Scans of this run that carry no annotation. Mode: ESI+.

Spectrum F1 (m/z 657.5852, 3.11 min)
mz: [110.134, 137.061, 181.044, 199.059, 207.066, 238.945, 269.166, 283.143, 285.128, 291.049, 311.124, 313.081, 321.164, 329.143, 343.104, 351.119, 406.971, 417.657, 421.930, 431.181, 442.283, 448.085, 451.068, 495.177, 497.145, 509.376, 554.581, 566.248, 567.035, 575.180, 596.088, 604.209, 615.668, 638.428, 655.158, 655.902]
relInt: [99, 52, 75, 59, 87, 51, 64, 68, 58, 51, 61, 59, 49, 57, 46, 55, 52, 45, 100, 64, 58, 46, 64, 90, 52, 74, 75, 72, 55, 65, 54, 46, 62, 52, 49, 49]

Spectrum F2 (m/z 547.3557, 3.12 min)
mz: [133.067, 164.818, 168.068, 174.129, 187.034, 201.120, 222.986, 261.009, 267.149, 292.000, 294.068, 297.105, 301.115, 307.145, 310.124, 311.257, 331.208, 342.095, 354.104, 372.029, 403.018, 417.153, 423.198, 425.945, 449.021, 449.219, 472.091, 482.188, 496.143, 499.686, 508.972, 514.188, 526.506, 544.185, 545.253, 545.346]
relInt: [61, 65, 81, 60, 90, 82, 52, 58, 76, 68, 63, 55, 79, 55, 50, 52, 77, 92, 79, 55, 55, 63, 100, 68, 65, 82, 61, 74, 73, 76, 87, 63, 65, 71, 56, 53]

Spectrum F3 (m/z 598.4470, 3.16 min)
mz: [118.070, 123.033, 148.049, 151.042, 156.065, 167.063, 180.086, 190.058, 199.059, 200.209, 205.085, 209.064, 218.087, 219.158, 220.873, 224.176, 227.058, 233.073, 235.091, 253.110, 265.105, 266.112, 289.076, 299.818, 321.139, 337.155, 351.189, 369.129, 383.160, 401.158, 482.175, 515.104, 516.166, 526.520, 531.293, 551.665]
relInt: [19, 18, 20, 19, 23, 20, 24, 18, 22, 27, 32, 18, 22, 19, 22, 22, 18, 18, 39, 22, 46, 20, 29, 18, 20, 22, 21, 32, 26, 100, 21, 21, 25, 21, 19, 26]

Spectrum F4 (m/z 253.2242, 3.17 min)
mz: [111.110, 130.998, 131.842, 133.079, 153.054, 191.139, 193.080, 193.996, 207.099, 208.083, 209.070, 213.129, 236.169, 239.148, 245.068, 251.113, 251.157]
relInt: [83, 100, 75, 65, 68, 60, 63, 73, 92, 83, 52, 78, 83, 73, 68, 65, 58]

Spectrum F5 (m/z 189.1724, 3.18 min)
mz: [91.104, 97.098, 101.960, 107.948, 116.944, 125.094, 126.098, 128.065, 131.959, 135.079, 140.165, 141.940, 143.025, 143.104, 144.976, 149.968, 151.001, 151.069, 152.142, 153.088, 158.939, 160.045, 167.975, 171.098, 172.098, 173.105, 186.051, 187.092]
relInt: [10, 8, 5, 13, 10, 28, 12, 12, 6, 11, 12, 5, 6, 14, 7, 10, 11, 9, 8, 8, 8, 12, 10, 100, 10, 10, 7, 6]

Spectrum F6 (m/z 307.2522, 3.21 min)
mz: [141.819, 145.074, 160.035, 180.103, 181.045, 185.080, 196.940, 198.961, 205.107, 241.013, 244.087, 245.086, 247.125, 248.048, 257.102, 265.143, 272.132, 272.881, 289.144, 305.133, 305.141]
relInt: [64, 20, 62, 35, 38, 37, 41, 22, 45, 53, 35, 51, 19, 29, 33, 57, 44, 31, 52, 83, 100]

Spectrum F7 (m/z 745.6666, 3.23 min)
mz: [107.051, 115.035, 121.027, 178.093, 195.076, 197.096, 203.106, 232.065, 245.991, 265.147, 283.099, 297.078, 307.020, 329.032, 335.182, 409.959, 425.091, 431.168, 439.968, 463.051, 495.159, 501.197, 529.190, 540.131, 579.972, 602.615, 606.887, 618.011, 629.186, 643.214, 661.950, 670.192, 681.333, 738.409, 741.456, 743.262]
relInt: [88, 53, 55, 59, 42, 44, 47, 45, 48, 56, 52, 41, 52, 45, 55, 44, 47, 64, 49, 62, 68, 53, 48, 55, 75, 52, 49, 58, 48, 47, 42, 48, 100, 74, 42, 58]

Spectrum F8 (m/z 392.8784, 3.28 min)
mz: [123.078, 133.082, 143.082, 149.021, 161.101, 177.110, 188.103, 193.094, 211.080, 226.009, 232.139, 243.153, 251.075, 253.082, 254.130, 260.081, 275.745, 276.155, 287.974, 292.105, 333.192, 340.705, 348.216, 349.067, 351.126, 373.117, 373.162, 373.212, 379.167, 384.226, 384.400, 384.727, 385.238, 391.164, 391.208, 391.238]
relInt: [45, 73, 42, 39, 49, 37, 56, 36, 39, 36, 64, 61, 40, 47, 40, 59, 42, 36, 39, 42, 34, 42, 45, 39, 42, 49, 37, 52, 45, 100, 35, 53, 51, 54, 73, 51]

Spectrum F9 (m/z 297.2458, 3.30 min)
mz: [103.052, 105.061, 107.049, 107.084, 109.099, 121.022, 121.908, 133.063, 135.044, 138.055, 139.107, 143.087, 143.106, 151.074, 152.062, 153.067, 154.093, 172.960, 191.103, 194.083, 200.218, 209.110, 215.100, 222.099, 229.062, 237.089, 251.104, 253.101, 257.250, 261.127, 264.117, 273.128, 277.181, 279.136, 295.147, 295.181]
relInt: [30, 41, 39, 29, 32, 32, 45, 100, 28, 38, 29, 32, 30, 27, 36, 22, 28, 28, 22, 21, 36, 23, 26, 22, 20, 30, 23, 24, 22, 26, 31, 28, 37, 48, 22, 27]

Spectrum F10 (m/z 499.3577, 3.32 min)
mz: [111.954, 112.993, 123.117, 137.054, 139.034, 151.038, 154.058, 175.078, 176.091, 181.002, 183.099, 184.939, 185.077, 192.964, 210.061, 229.023, 231.968, 238.957, 263.083, 269.042, 291.117, 293.184, 313.084, 365.183, 367.209, 381.087, 382.942, 415.107, 431.243, 437.459, 441.166, 459.769, 490.177, 495.230, 496.945, 497.182]
relInt: [45, 56, 51, 70, 53, 100, 47, 65, 59, 45, 69, 51, 59, 49, 49, 72, 51, 50, 56, 49, 52, 70, 56, 53, 63, 53, 45, 53, 50, 60, 57, 51, 56, 76, 51, 67]

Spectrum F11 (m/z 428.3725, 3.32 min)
mz: [135.081, 151.145, 162.063, 164.925, 166.085, 185.080, 188.094, 195.123, 225.062, 233.076, 254.140, 255.051, 257.041, 270.062, 294.006, 300.038, 311.148, 327.121, 328.400, 336.115, 339.982, 343.049, 344.103, 347.126, 366.961, 373.189, 391.214, 396.205, 397.195, 417.236, 417.738, 418.227, 425.744, 425.753, 426.368, 426.758]
relInt: [26, 29, 27, 35, 41, 33, 41, 38, 33, 26, 33, 33, 27, 44, 29, 31, 27, 41, 32, 32, 26, 30, 27, 26, 29, 30, 29, 26, 30, 100, 64, 27, 36, 60, 32, 38]

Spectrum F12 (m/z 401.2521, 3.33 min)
mz: [109.059, 146.940, 147.984, 153.047, 166.097, 167.068, 194.135, 253.145, 254.121, 264.124, 270.235, 277.897, 294.901, 297.150, 307.187, 317.175, 331.067, 332.110, 339.982, 351.175, 359.026, 359.109, 363.174, 383.846, 384.256, 386.959, 399.193, 399.272, 399.654]
relInt: [56, 51, 56, 16, 100, 79, 12, 53, 46, 89, 60, 42, 68, 58, 61, 100, 58, 18, 53, 49, 60, 56, 39, 84, 100, 40, 49, 44, 32]

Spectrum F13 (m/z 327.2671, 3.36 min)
mz: [96.070, 107.051, 110.036, 123.078, 137.059, 137.969, 141.069, 147.087, 151.030, 153.133, 181.044, 181.138, 209.149, 209.171, 217.028, 225.113, 229.008, 260.074, 265.142, 268.266, 269.206, 272.136, 273.141, 274.076, 281.017, 281.047, 283.263, 285.276, 285.949, 286.275, 287.276, 293.048, 293.171, 303.283, 311.122, 325.196]
relInt: [32, 32, 17, 38, 34, 25, 29, 31, 45, 22, 46, 19, 46, 25, 49, 46, 20, 49, 46, 44, 46, 41, 25, 30, 28, 31, 25, 87, 24, 32, 33, 71, 38, 31, 42, 100]

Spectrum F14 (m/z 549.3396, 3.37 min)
mz: [161.028, 161.099, 167.099, 183.052, 205.067, 222.909, 234.080, 245.760, 245.928, 249.034, 253.218, 255.045, 255.102, 269.098, 271.093, 285.697, 307.931, 318.083, 322.063, 327.863, 337.093, 337.156, 340.180, 341.190, 344.111, 351.089, 354.033, 365.194, 369.080, 381.181, 387.136, 387.187, 455.147, 489.130, 521.669, 533.189]
relInt: [91, 79, 68, 73, 70, 57, 91, 80, 68, 75, 61, 71, 66, 75, 64, 70, 63, 59, 79, 86, 75, 80, 89, 89, 59, 63, 57, 68, 100, 63, 79, 82, 75, 59, 70, 66]

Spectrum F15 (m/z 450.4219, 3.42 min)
mz: [114.121, 133.083, 164.047, 177.109, 199.118, 199.143, 200.221, 212.128, 221.134, 232.135, 243.112, 243.148, 249.150, 257.006, 265.140, 265.168, 266.162, 287.168, 294.938, 335.105, 355.187, 358.152, 359.120, 365.008, 387.026, 397.743, 404.914, 406.096, 406.249, 431.201, 433.249, 439.250, 447.285, 448.272, 448.781]
relInt: [47, 45, 49, 96, 42, 44, 37, 47, 100, 46, 54, 90, 42, 36, 39, 88, 58, 48, 36, 35, 42, 38, 42, 42, 45, 38, 50, 53, 58, 45, 38, 65, 46, 35, 58]

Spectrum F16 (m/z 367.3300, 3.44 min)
mz: [140.071, 156.944, 169.081, 181.085, 191.059, 194.019, 195.132, 196.103, 209.113, 223.129, 238.121, 249.156, 251.119, 253.126, 264.124, 265.331, 268.097, 272.967, 273.987, 291.157, 293.169, 294.204, 295.068, 303.110, 303.873, 309.165, 312.082, 317.775, 320.134, 323.908, 326.323, 334.101, 341.131, 365.134, 365.192, 365.231]
relInt: [36, 38, 36, 33, 37, 45, 29, 44, 38, 41, 40, 30, 100, 33, 30, 32, 33, 28, 28, 36, 50, 28, 33, 29, 28, 54, 29, 31, 36, 39, 38, 36, 34, 36, 72, 67]

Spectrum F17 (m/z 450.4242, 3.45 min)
mz: [112.898, 159.070, 161.056, 164.915, 168.075, 177.106, 221.136, 241.084, 243.148, 267.159, 275.124, 276.029, 279.099, 285.105, 287.178, 288.140, 293.191, 301.118, 341.150, 361.845, 375.082, 375.734, 391.163, 399.933, 408.096, 411.145, 413.152, 413.196, 415.250, 426.311, 427.211, 435.235, 437.263, 448.288]
relInt: [44, 44, 45, 34, 32, 51, 43, 38, 40, 36, 35, 35, 40, 50, 100, 33, 43, 43, 40, 40, 35, 37, 29, 58, 44, 38, 35, 42, 52, 55, 31, 32, 43, 29]

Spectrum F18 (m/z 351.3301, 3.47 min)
mz: [91.051, 93.880, 107.080, 123.075, 130.994, 135.076, 156.832, 160.135, 160.194, 161.028, 170.023, 181.039, 191.018, 191.827, 199.040, 206.000, 209.839, 212.053, 218.169, 235.088, 253.969, 257.121, 260.046, 261.086, 277.105, 279.076, 290.289, 292.235, 302.978, 314.184, 332.252, 333.195, 349.113, 349.157, 349.201]
relInt: [51, 58, 47, 47, 47, 72, 59, 100, 18, 47, 30, 63, 24, 50, 61, 69, 35, 43, 35, 63, 57, 58, 49, 70, 49, 42, 41, 47, 42, 42, 61, 41, 27, 74, 62]

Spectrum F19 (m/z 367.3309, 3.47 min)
mz: [109.095, 136.043, 143.090, 153.049, 170.985, 201.990, 205.084, 206.188, 207.003, 233.103, 233.949, 240.075, 240.149, 246.981, 249.109, 251.124, 251.165, 265.143, 270.101, 279.694, 291.161, 294.901, 308.158, 309.165, 310.174, 321.217, 327.157, 349.268, 365.134, 365.198]
relInt: [24, 10, 28, 25, 33, 33, 13, 25, 26, 27, 10, 32, 26, 19, 33, 100, 28, 29, 31, 12, 14, 18, 25, 31, 34, 19, 17, 21, 28, 72]

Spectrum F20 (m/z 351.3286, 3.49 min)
mz: [107.080, 142.118, 162.070, 195.964, 230.054, 234.158, 235.091, 236.096, 243.184, 253.132, 277.105, 293.140, 294.132, 298.331, 304.112, 305.123, 307.131, 315.148, 328.948, 334.752, 335.171, 335.746, 347.222, 349.124, 349.154, 349.197]
relInt: [34, 100, 76, 60, 52, 83, 71, 60, 83, 47, 79, 90, 22, 28, 67, 45, 65, 67, 71, 24, 31, 67, 50, 79, 65, 67]

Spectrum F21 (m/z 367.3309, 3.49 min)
mz: [112.991, 140.835, 142.089, 144.124, 167.096, 184.072, 224.823, 227.022, 234.119, 249.172, 251.053, 251.123, 265.137, 268.149, 288.768, 293.024, 294.146, 295.075, 305.206, 305.248, 306.010, 308.032, 308.147, 309.168, 316.102, 328.068, 331.117, 332.009, 333.228, 339.718, 349.197, 350.202, 356.159, 365.138, 365.189, 365.228]
relInt: [38, 28, 32, 22, 34, 33, 26, 48, 38, 20, 30, 81, 22, 25, 35, 29, 30, 28, 30, 46, 34, 34, 28, 100, 48, 22, 33, 29, 30, 42, 41, 39, 40, 31, 41, 29]

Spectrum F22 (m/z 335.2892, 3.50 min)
mz: [115.005, 130.998, 150.967, 165.068, 170.119, 173.094, 173.162, 183.093, 187.094, 244.983, 244.993, 254.089, 256.018, 261.118, 273.157, 283.096, 291.127, 300.876, 303.231, 317.172, 333.123, 333.170, 333.286]
relInt: [80, 47, 48, 70, 80, 78, 84, 11, 59, 56, 53, 66, 73, 86, 69, 58, 25, 56, 100, 70, 47, 58, 83]

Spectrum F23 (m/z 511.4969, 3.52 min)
mz: [133.083, 155.094, 165.086, 179.101, 181.044, 182.862, 184.066, 188.105, 232.126, 254.140, 255.967, 264.777, 281.170, 282.092, 323.225, 340.216, 365.225, 378.802, 435.218, 465.096, 465.126, 469.121, 483.766, 484.099, 491.266, 493.814, 494.805, 497.127, 502.808, 503.317, 503.824, 505.282, 505.790, 506.259, 509.266, 509.297]
relInt: [71, 38, 40, 38, 37, 42, 34, 45, 47, 32, 34, 34, 34, 36, 42, 36, 38, 34, 41, 38, 42, 37, 35, 40, 37, 41, 36, 35, 86, 45, 51, 100, 39, 32, 34, 48]

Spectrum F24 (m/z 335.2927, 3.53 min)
mz: [87.099, 137.068, 145.007, 167.063, 182.058, 209.162, 216.120, 222.149, 244.990, 246.069, 247.087, 266.077, 267.055, 270.965, 277.108, 277.134, 281.067, 294.081, 296.156, 299.191, 333.166]
relInt: [12, 84, 42, 84, 66, 88, 72, 66, 84, 100, 68, 24, 80, 74, 74, 72, 60, 78, 82, 56, 82]

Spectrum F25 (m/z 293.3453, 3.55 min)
mz: [114.127, 114.955, 120.085, 132.018, 141.107, 142.120, 160.129, 161.134, 177.088, 178.066, 178.143, 178.164, 178.223, 179.069, 179.996, 186.132, 191.018, 211.945, 212.038, 233.115, 247.075, 257.063, 265.095, 273.215, 275.157, 277.134, 291.208]
relInt: [6, 18, 21, 6, 26, 22, 100, 23, 19, 18, 12, 6, 9, 25, 25, 18, 21, 3, 23, 20, 21, 25, 24, 8, 7, 23, 21]

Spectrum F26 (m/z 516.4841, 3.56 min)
mz: [101.080, 133.088, 141.130, 199.119, 217.080, 220.105, 221.136, 238.054, 243.150, 265.079, 265.153, 285.226, 289.124, 301.121, 309.116, 309.193, 320.095, 323.225, 331.204, 379.900, 383.219, 401.195, 425.059, 445.083, 455.160, 461.182, 464.290, 469.074, 470.131, 472.355, 485.282, 493.651, 499.117, 501.658, 505.288, 513.561]
relInt: [55, 88, 61, 95, 60, 88, 54, 54, 52, 52, 76, 58, 55, 60, 78, 75, 72, 69, 97, 70, 55, 61, 58, 58, 60, 64, 60, 67, 82, 64, 58, 72, 70, 64, 100, 85]

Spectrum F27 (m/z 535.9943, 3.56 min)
mz: [89.057, 121.059, 131.064, 155.070, 161.056, 199.057, 267.078, 305.165, 309.700, 417.227, 429.138, 472.282, 488.157, 493.032, 495.310, 498.357, 502.126, 506.282, 508.254, 519.335, 524.823, 525.324, 526.314, 527.302, 532.817, 533.180, 533.345, 533.829]
relInt: [36, 51, 45, 62, 38, 41, 39, 38, 56, 51, 38, 37, 38, 53, 47, 50, 40, 51, 43, 42, 99, 100, 45, 60, 38, 39, 46, 83]

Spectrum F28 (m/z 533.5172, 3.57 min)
mz: [144.070, 177.112, 191.067, 223.096, 231.139, 250.997, 258.978, 267.117, 281.007, 291.218, 295.684, 313.205, 315.989, 324.238, 328.126, 331.190, 356.129, 362.083, 369.114, 370.124, 404.138, 412.218, 435.223, 437.147, 440.143, 441.133, 458.550, 466.157, 489.072, 490.825, 524.828, 525.836, 527.301, 527.351, 527.827, 531.286]
relInt: [52, 67, 50, 63, 56, 53, 69, 84, 61, 52, 58, 69, 100, 56, 69, 50, 78, 86, 64, 69, 67, 72, 56, 55, 53, 50, 84, 70, 56, 53, 58, 81, 50, 61, 98, 73]

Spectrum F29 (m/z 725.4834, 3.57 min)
mz: [107.045, 108.974, 137.056, 140.050, 161.058, 187.113, 219.099, 247.075, 265.082, 273.891, 279.013, 282.768, 313.166, 325.109, 327.152, 327.211, 329.147, 367.113, 376.201, 395.104, 397.140, 400.243, 405.275, 415.254, 594.209, 602.811, 607.652, 640.915, 665.128, 666.231, 667.228, 675.229, 687.226, 689.042, 722.357, 722.405]
relInt: [92, 92, 100, 78, 84, 69, 73, 90, 100, 76, 82, 86, 67, 78, 92, 71, 67, 82, 69, 69, 71, 73, 65, 86, 84, 71, 90, 59, 71, 86, 86, 86, 63, 76, 88, 84]

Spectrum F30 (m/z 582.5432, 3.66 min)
mz: [124.055, 133.080, 169.073, 177.108, 193.077, 221.141, 221.183, 230.144, 267.182, 283.173, 286.087, 296.088, 309.196, 319.124, 340.136, 343.141, 353.225, 472.290, 484.787, 495.252, 509.281, 514.594, 527.210, 527.296, 529.309, 533.170, 538.315, 553.138, 560.346, 570.256, 572.320, 579.716, 579.848, 580.323, 580.365, 580.825]
relInt: [34, 77, 36, 75, 48, 100, 55, 36, 38, 44, 39, 39, 35, 34, 37, 38, 49, 44, 35, 36, 41, 35, 40, 35, 35, 57, 45, 39, 56, 36, 52, 51, 41, 36, 44, 46]

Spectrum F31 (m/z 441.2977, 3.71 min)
mz: [144.074, 166.085, 199.110, 210.116, 234.156, 237.091, 241.137, 248.099, 249.147, 257.118, 281.067, 322.392, 323.096, 323.214, 328.408, 332.176, 339.124, 350.921, 354.239, 358.073, 363.174, 405.163, 408.289, 423.108, 424.128, 425.219, 438.221, 438.254, 439.184, 439.215, 439.273]
relInt: [71, 75, 79, 85, 81, 56, 66, 53, 50, 51, 51, 88, 65, 71, 49, 53, 69, 71, 100, 69, 51, 82, 54, 51, 78, 53, 78, 50, 54, 71, 59]

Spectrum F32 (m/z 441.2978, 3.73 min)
mz: [124.075, 132.050, 133.033, 144.072, 174.082, 177.096, 221.136, 251.126, 302.089, 309.077, 313.212, 315.092, 317.154, 319.938, 324.156, 329.667, 341.102, 347.133, 378.965, 380.140, 386.119, 389.233, 393.098, 395.101, 395.682, 398.168, 422.249, 435.190, 439.233, 439.250, 441.298]
relInt: [66, 59, 64, 66, 74, 74, 55, 56, 59, 67, 70, 59, 64, 72, 64, 70, 55, 62, 56, 56, 81, 62, 64, 60, 55, 66, 69, 57, 100, 87, 72]

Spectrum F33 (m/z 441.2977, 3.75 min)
mz: [117.088, 124.076, 133.084, 134.137, 144.074, 155.098, 165.882, 166.086, 177.108, 187.105, 188.103, 199.096, 199.121, 203.770, 205.963, 210.114, 217.107, 221.134, 247.131, 251.183, 287.920, 309.191, 312.955, 313.793, 320.679, 347.033, 349.167, 350.005, 357.125, 393.137, 398.315, 421.117, 438.696, 438.750, 439.276, 441.295]
relInt: [29, 58, 100, 27, 31, 62, 31, 34, 71, 28, 38, 26, 36, 35, 29, 62, 27, 80, 27, 29, 26, 48, 26, 32, 28, 28, 37, 31, 31, 32, 39, 36, 26, 26, 32, 69]

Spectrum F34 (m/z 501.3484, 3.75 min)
mz: [123.078, 127.074, 145.094, 227.130, 230.000, 271.103, 273.111, 276.023, 299.081, 313.025, 316.293, 341.194, 372.071, 373.204, 379.167, 379.977, 383.254, 388.119, 390.192, 418.162, 439.083, 440.172, 440.239, 440.962, 441.151, 442.150, 443.156, 444.198, 454.141, 460.165, 460.260, 463.184, 482.240, 485.343, 499.210, 499.272]
relInt: [14, 16, 16, 12, 20, 10, 22, 14, 17, 13, 17, 18, 10, 16, 17, 15, 13, 18, 11, 12, 11, 13, 16, 12, 100, 50, 24, 11, 13, 18, 27, 16, 14, 14, 11, 14]

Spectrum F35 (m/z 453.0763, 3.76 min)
mz: [124.075, 135.109, 168.109, 199.124, 232.130, 243.156, 265.079, 265.156, 276.145, 279.828, 297.064, 304.372, 331.183, 338.860, 351.869, 417.885, 427.729, 439.924, 445.936, 446.272, 447.250, 447.689, 447.900, 448.245, 450.244, 451.229, 451.264, 451.550]
relInt: [21, 17, 22, 20, 40, 18, 18, 26, 22, 21, 28, 17, 19, 18, 18, 18, 17, 34, 50, 20, 19, 18, 21, 20, 29, 29, 100, 19]

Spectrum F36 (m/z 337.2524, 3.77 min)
mz: [129.982, 170.065, 170.998, 191.067, 220.096, 233.155, 244.992, 247.006, 262.967, 278.133, 279.016, 294.211, 309.164, 316.141, 319.188, 321.207, 335.063, 335.116, 335.141, 335.177, 335.214]
relInt: [30, 37, 25, 37, 41, 36, 34, 47, 29, 33, 31, 19, 38, 11, 31, 31, 34, 31, 36, 100, 24]

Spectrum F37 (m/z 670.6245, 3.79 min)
mz: [122.042, 133.085, 179.079, 186.053, 216.114, 243.081, 283.146, 321.085, 325.070, 327.694, 332.992, 333.116, 345.108, 349.194, 357.189, 369.148, 389.177, 415.278, 419.241, 429.134, 459.223, 473.078, 490.151, 515.651, 550.217, 582.111, 624.165, 627.391, 642.154, 653.428, 654.344, 659.403, 660.890, 667.883, 668.399, 668.895]
relInt: [93, 93, 87, 82, 70, 71, 71, 62, 77, 89, 79, 68, 100, 66, 77, 73, 68, 71, 70, 80, 79, 93, 71, 84, 80, 64, 79, 77, 68, 71, 64, 95, 98, 70, 87, 93]

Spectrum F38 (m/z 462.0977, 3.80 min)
mz: [102.061, 117.087, 121.862, 124.077, 133.082, 146.090, 155.097, 176.974, 177.110, 183.107, 197.054, 199.120, 204.771, 221.135, 222.141, 243.151, 265.163, 276.155, 283.174, 296.180, 309.174, 320.184, 327.201, 339.729, 349.179, 353.213, 391.187, 391.262, 432.082, 432.210, 453.286, 453.955, 460.273]
relInt: [15, 25, 14, 14, 60, 14, 23, 14, 56, 14, 14, 57, 14, 100, 14, 70, 28, 15, 14, 17, 14, 15, 15, 14, 18, 14, 15, 14, 14, 15, 16, 15, 26]

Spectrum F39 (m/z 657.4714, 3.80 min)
mz: [132.091, 146.032, 181.049, 181.079, 188.100, 199.064, 210.064, 225.083, 229.086, 233.094, 235.097, 240.075, 254.991, 273.105, 283.072, 283.096, 297.164, 299.050, 309.063, 343.103, 347.078, 355.112, 433.146, 438.959, 494.190, 498.255, 567.187, 567.938, 576.188, 581.252, 643.345, 654.321, 654.390, 655.402, 655.724, 655.841]
relInt: [23, 27, 90, 20, 35, 38, 26, 23, 23, 20, 31, 25, 20, 22, 22, 20, 28, 21, 21, 100, 20, 22, 25, 25, 21, 21, 26, 20, 21, 22, 21, 25, 22, 30, 21, 29]

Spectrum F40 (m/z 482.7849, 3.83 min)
mz: [133.084, 146.100, 155.097, 160.998, 164.899, 177.110, 199.124, 219.786, 221.138, 232.128, 254.145, 266.171, 279.833, 285.851, 287.167, 298.158, 300.186, 309.197, 343.189, 345.219, 351.186, 361.727, 441.145, 452.087, 465.277, 477.279, 478.276, 479.945, 480.261, 481.131, 481.230]
relInt: [100, 28, 51, 33, 28, 27, 26, 29, 35, 29, 71, 38, 31, 32, 51, 34, 48, 54, 35, 34, 26, 27, 40, 31, 26, 38, 27, 27, 41, 34, 36]

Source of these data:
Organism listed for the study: Homo sapiens
Mass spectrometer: maXis
Preparation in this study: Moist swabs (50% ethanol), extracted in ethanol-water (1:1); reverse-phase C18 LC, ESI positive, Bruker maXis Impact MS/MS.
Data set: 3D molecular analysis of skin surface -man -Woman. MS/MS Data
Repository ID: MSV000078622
